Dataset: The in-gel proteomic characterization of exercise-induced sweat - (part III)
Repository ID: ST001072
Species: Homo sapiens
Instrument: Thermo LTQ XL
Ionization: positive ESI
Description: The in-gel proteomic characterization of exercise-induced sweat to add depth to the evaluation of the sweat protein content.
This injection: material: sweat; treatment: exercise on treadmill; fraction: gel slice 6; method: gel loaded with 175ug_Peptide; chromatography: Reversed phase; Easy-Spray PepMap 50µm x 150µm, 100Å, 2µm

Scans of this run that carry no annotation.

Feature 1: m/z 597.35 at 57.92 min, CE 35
229.14	8
343.20	35
368.28	11
369.27	9
526.46	13
537.35	11
554.29	100
567.32	65
579.18	44
580.26	9

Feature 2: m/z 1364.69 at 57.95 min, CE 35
1101.65	5
1200.57	7
1201.61	8
1218.59	8
1299.50	12
1300.56	9
1329.71	9
1345.67	6
1346.86	92
1347.76	100

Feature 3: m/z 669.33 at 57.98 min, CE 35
327.12	15
343.21	30
466.24	18
485.30	16
554.40	14
571.40	19
597.40	100
650.55	21
651.61	30
652.48	27

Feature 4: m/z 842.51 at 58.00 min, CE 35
356.99	14
387.31	100
438.09	14
456.28	28
555.24	15
569.27	12
823.15	13
823.96	20
824.67	48
825.61	29

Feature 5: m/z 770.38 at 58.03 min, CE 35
343.15	1
597.33	1
652.42	1
669.42	100
740.34	1
751.55	3
752.47	4
753.43	3

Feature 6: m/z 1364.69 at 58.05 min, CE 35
1200.68	11
1201.64	8
1218.64	8
1299.74	7
1300.82	6
1328.87	7
1329.75	11
1346.12	6
1346.73	75
1347.66	100

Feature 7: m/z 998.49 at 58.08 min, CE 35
669.39	25
798.62	4
926.55	3
954.45	60
967.53	9
968.49	5
970.59	20
979.86	17
980.54	100
981.53	5

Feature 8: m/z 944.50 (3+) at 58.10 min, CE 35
584.92	7
669.32	8
677.12	6
797.50	16
909.45	6
923.52	100
926.47	8
1082.32	8
1168.60	8
1451.80	8

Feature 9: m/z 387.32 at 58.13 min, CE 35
115.08	5
157.06	2
175.17	5
268.24	1
351.28	13
352.27	2
368.61	10
369.26	100
370.21	4

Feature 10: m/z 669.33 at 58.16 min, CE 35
327.19	13
343.21	29
466.16	20
554.41	15
571.48	17
597.35	100
641.45	11
650.39	16
651.42	25
652.39	30

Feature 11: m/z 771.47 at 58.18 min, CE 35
385.30	5
387.29	27
484.20	6
502.40	3
597.40	3
669.38	100
670.39	44
752.55	7
753.41	13
754.51	11

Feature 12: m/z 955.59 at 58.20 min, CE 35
387.34	100
452.10	14
569.29	26
668.35	21
669.53	22
771.59	17
920.14	14
936.86	19
937.58	63
938.53	42
